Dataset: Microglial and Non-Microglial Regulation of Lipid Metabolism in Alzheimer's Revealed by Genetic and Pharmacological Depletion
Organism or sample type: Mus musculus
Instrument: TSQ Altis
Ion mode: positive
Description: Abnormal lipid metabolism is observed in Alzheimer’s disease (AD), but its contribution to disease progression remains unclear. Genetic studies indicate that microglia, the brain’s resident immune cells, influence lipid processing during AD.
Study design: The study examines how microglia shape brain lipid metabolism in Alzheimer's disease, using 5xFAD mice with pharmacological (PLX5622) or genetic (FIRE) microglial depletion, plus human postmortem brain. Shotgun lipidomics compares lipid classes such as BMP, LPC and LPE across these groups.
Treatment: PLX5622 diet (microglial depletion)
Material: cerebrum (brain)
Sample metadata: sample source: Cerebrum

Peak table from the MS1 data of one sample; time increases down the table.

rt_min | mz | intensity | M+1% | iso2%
9.13 | 933.6 | 2.5e5 | - | -
9.13 | 952.3 | 2.3e5 | - | -
9.15 | 452.2 | 2.5e5 | - | -
9.15 | 544.3 | 2.4e5 | - | -
9.15 | 522.3 | 2.4e5 | - | -
9.15 | 977.2 | 2.4e5 | - | -
9.15 | 412.2 | 1.9e5 | - | -
9.17 | 875.9 | 2.4e5 | - | -
9.17 | 908.1 | 2.2e5 | - | -
9.17 | 975.7 | 2.1e5 | - | -
9.17 | 581.3 | 2.0e5 | - | -
9.20 | 932.3 | 2.5e5 | - | -
9.20 | 649.2 | 2.5e5 | - | -
9.20 | 953.9 | 2.3e5 | - | -
9.20 | 392.2 | 2.2e5 | - | -
9.20 | 555.3 | 2.1e5 | - | -
9.20 | 641.8 | 1.9e5 | - | -
9.22 | 368.2 | 2.5e5 | - | -
9.22 | 686.4 | 2.5e5 | - | -
9.22 | 958.6 | 2.5e5 | - | -
9.22 | 971.4 | 2.3e5 | - | -
9.22 | 951.8 | 2.3e5 | - | -
9.22 | 635.1 | 2.3e5 | - | -
9.22 | 587.4 | 2.3e5 | - | -
9.22 | 472.3 | 2.1e5 | - | -
9.24 | 997.7 | 2.3e5 | - | -
9.24 | 434.2 | 1.9e5 | - | -
9.26 | 455.1 | 2.5e5 | - | -
9.26 | 939.4 | 2.5e5 | - | -
9.26 | 590.4 | 2.1e5 | - | -
9.28 | 932.8 | 2.5e5 | - | -
9.28 | 685.5 | 2.4e5 | - | -
9.28 | 643.6 | 2.4e5 | - | -
9.28 | 460.2 | 2.3e5 | - | -
9.28 | 983.8 | 2.2e5 | - | -
9.28 | 576.4 | 2.2e5 | - | -
9.31 | 718.3 | 2.4e5 | - | -
9.33 | 928.6 | 2.4e5 | - | -
9.33 | 919.7 | 2.3e5 | - | -
9.33 | 609.5 | 2.3e5 | - | -
9.33 | 961.1 | 2.0e5 | - | -
9.33 | 356.2 | 1.9e5 | - | -
9.33 | 450.3 | 1.8e5 | - | -
9.33 | 520.3 | 1.8e5 | - | -
9.35 | 946.3 | 2.5e5 | - | -
9.35 | 915.5 | 2.5e5 | - | -
9.35 | 561.2 | 2.4e5 | - | -
9.35 | 406.2 | 2.2e5 | - | -
9.37 | 633.9 | 2.4e5 | - | -
9.39 | 650.5 | 1.9e5 | - | -
9.41 | 619.4 | 2.5e5 | - | -
9.41 | 671.5 | 2.5e5 | - | -
9.41 | 923.5 | 2.4e5 | - | -
9.41 | 360.2 | 1.9e5 | - | -
9.41 | 390.1 | 1.8e5 | - | -
9.44 | 649.1 | 2.5e5 | - | -
9.44 | 628.5 | 2.4e5 | - | -
9.44 | 631.8 | 2.4e5 | - | -
9.44 | 497.2 | 2.4e5 | - | -
9.44 | 568.4 | 2.2e5 | - | -
9.44 | 590.9 | 2.2e5 | - | -
9.46 | 663.4 | 2.5e5 | - | -
9.46 | 890.8 | 2.4e5 | - | -
9.46 | 967.0 | 2.4e5 | - | -
9.46 | 557.2 | 2.3e5 | - | -
9.46 | 374.2 | 1.9e5 | - | -
9.48 | 926.3 | 2.5e5 | - | -
9.50 | 602.5 | 2.4e5 | - | -
9.50 | 636.6 | 2.0e5 | - | -
9.52 | 524.1 | 2.5e5 | - | -
9.52 | 954.7 | 2.5e5 | - | -
9.52 | 499.2 | 2.4e5 | - | -
9.52 | 555.3 | 2.3e5 | - | -
9.52 | 965.2 | 2.1e5 | - | -
9.52 | 612.6 | 2.0e5 | - | -
9.54 | 987.4 | 2.5e5 | - | -
9.57 | 966.3 | 2.4e5 | - | -
9.57 | 635.5 | 2.4e5 | - | -
9.57 | 936.1 | 2.2e5 | - | -
9.57 | 518.3 | 2.1e5 | - | -
9.59 | 948.4 | 2.5e5 | - | -
9.59 | 643.3 | 2.3e5 | - | -
9.59 | 473.3 | 2.3e5 | - | -
9.59 | 656.6 | 2.1e5 | - | -
9.59 | 480.2 | 1.7e5 | - | -
9.61 | 983.8 | 2.1e5 | - | -
9.61 | 490.0 | 2.0e5 | - | -
9.63 | 995.6 | 2.5e5 | - | -
9.63 | 938.9 | 2.4e5 | - | -
9.63 | 892.0 | 2.4e5 | - | -
9.63 | 994.6 | 2.4e5 | - | -
9.63 | 991.5 | 2.3e5 | - | -
9.63 | 963.3 | 2.0e5 | - | -
9.63 | 482.2 | 1.9e5 | - | -
9.65 | 906.0 | 2.3e5 | - | -
9.65 | 975.7 | 2.3e5 | - | -
9.65 | 905.1 | 2.3e5 | - | -
9.65 | 495.2 | 2.2e5 | - | -
9.65 | 520.3 | 2.1e5 | - | -
9.65 | 494.3 | 1.9e5 | - | -
